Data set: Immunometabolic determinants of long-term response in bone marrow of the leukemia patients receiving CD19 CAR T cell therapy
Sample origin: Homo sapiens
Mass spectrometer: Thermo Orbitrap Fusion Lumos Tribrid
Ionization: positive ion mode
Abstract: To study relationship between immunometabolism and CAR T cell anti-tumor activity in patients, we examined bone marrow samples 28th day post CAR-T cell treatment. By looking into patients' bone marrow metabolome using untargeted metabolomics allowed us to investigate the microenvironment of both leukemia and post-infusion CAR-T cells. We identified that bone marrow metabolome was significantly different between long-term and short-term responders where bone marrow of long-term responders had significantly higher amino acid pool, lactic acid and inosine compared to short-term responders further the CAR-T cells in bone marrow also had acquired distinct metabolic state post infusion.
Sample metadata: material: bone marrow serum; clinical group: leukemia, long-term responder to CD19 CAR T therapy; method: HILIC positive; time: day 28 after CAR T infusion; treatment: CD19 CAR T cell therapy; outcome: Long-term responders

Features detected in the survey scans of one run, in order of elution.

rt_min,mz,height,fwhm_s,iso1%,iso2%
8.81,216.9849,3.3e5,4,-,-
8.81,168.9848,2.5e5,4,-,-
8.81,190.9928,2.5e5,4,-,-
8.81,103.0130,2.4e5,5,-,-
8.81,292.9988,2.1e5,3,-,-
8.81,380.9781,1.9e5,3,-,-
8.81,358.9961,1.9e5,3,-,-
8.82,84.0444,8.4e5,7,5,-
8.82,144.9822,2.5e5,24,-,-
8.82,197.9808,2.5e5,3,-,-
8.82,175.0534,2.5e5,30,-,-
8.82,132.0767,2.3e5,11,-,-
8.83,265.1629,1.6e6,39,-,-
8.83,159.1491,3.5e5,6,-,-
8.83,227.1141,2.8e5,10,-,-
8.83,288.1921,2.5e5,4,-,-
8.84,296.2422,1.0e6,3,13,-
8.85,118.1226,4.1e5,20,-,-
8.85,194.1175,3.6e5,61,-,-
8.85,176.0918,1.9e5,2,-,-
8.85,212.0642,1.8e5,2,-,-
8.86,125.1073,8.7e5,15,-,-
8.86,236.9983,2.8e5,19,-,-
8.86,163.0713,2.3e5,2,-,-
8.86,283.0418,2.3e5,2,-,-
8.87,239.0140,8.7e5,4,8,-
8.88,140.0019,1.4e6,22,-,-
8.88,93.0447,4.5e5,2,-,-
8.89,248.1130,1.6e6,2,-,-
8.89,177.0247,6.8e5,3,-,-
8.89,76.0393,4.9e5,2,-,-
8.89,306.1551,4.1e5,3,-,-
8.89,108.0556,3.7e5,2,-,-
8.89,192.0744,2.6e5,6,-,-
8.89,354.0761,1.8e5,3,-,-
8.90,286.0333,7.3e5,20,10,41
8.90,282.2264,6.2e5,3,-,-
8.90,222.0796,3.1e5,2,-,-
8.90,255.0647,3.1e5,2,-,-
8.90,246.1087,1.8e5,3,-,-
